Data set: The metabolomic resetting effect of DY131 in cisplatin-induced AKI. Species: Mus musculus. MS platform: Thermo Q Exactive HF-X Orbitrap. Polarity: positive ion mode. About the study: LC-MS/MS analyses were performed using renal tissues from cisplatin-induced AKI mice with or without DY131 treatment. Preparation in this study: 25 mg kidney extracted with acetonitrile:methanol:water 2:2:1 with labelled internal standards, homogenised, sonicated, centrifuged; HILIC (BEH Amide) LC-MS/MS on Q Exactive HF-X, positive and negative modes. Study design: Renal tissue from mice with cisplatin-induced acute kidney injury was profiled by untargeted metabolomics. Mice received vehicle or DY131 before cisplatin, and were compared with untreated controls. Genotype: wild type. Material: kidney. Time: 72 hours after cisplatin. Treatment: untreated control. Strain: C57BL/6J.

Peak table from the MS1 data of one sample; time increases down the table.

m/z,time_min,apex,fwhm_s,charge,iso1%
208.2,0.07,1.8e5,24,-,-
140.1,0.08,3.1e5,18,-,-
241.1,0.08,1.4e4,16,-,-
187.1,0.11,5.5e4,4,-,-
85.1,0.15,8.0e4,6,-,-
142.1,0.16,7.4e4,7,-,-
354.3,0.16,8.9e3,8,-,-
295.1,0.18,6.8e3,9,-,-
194.2,0.19,1.2e5,6,-,-
236.1,0.19,2.3e4,19,-,-
612.2,0.21,1.0e4,16,-,-
124.1,0.23,1.0e5,26,-,-
169.1,0.24,1.7e5,6,-,-
194.2,0.24,1.1e5,4,-,-
80.0,0.24,3.4e4,13,-,-
338.2,0.24,6.2e3,5,-,-
160.1,0.24,5.9e3,12,-,-
298.3,0.26,7.2e3,8,-,-
71.1,0.26,6.1e3,10,-,-
137.0,0.27,1.8e5,14,-,-
243.1,0.29,3.0e5,4,1,5
187.1,0.29,5.2e4,9,-,-
82.1,0.29,1.1e4,12,-,-
265.0,0.29,1.1e4,18,-,-
197.1,0.31,1.2e4,9,-,-
346.1,0.32,1.7e4,17,-,-
178.1,0.34,1.5e4,10,-,-
194.2,0.35,1.2e5,7,-,-
106.1,0.35,2.5e4,6,-,-
220.1,0.35,9.0e3,18,-,-
322.1,0.35,7.0e3,7,-,-
142.1,0.37,6.9e4,18,-,-
242.2,0.37,1.1e4,20,-,-
296.2,0.37,8.5e3,20,-,-
251.1,0.37,7.0e3,8,-,-
354.3,0.37,6.2e3,6,-,-
429.4,0.38,2.8e5,4,1,30
104.1,0.38,1.8e5,18,-,-
491.3,0.38,1.3e5,3,1,33
85.1,0.38,8.8e4,7,-,-
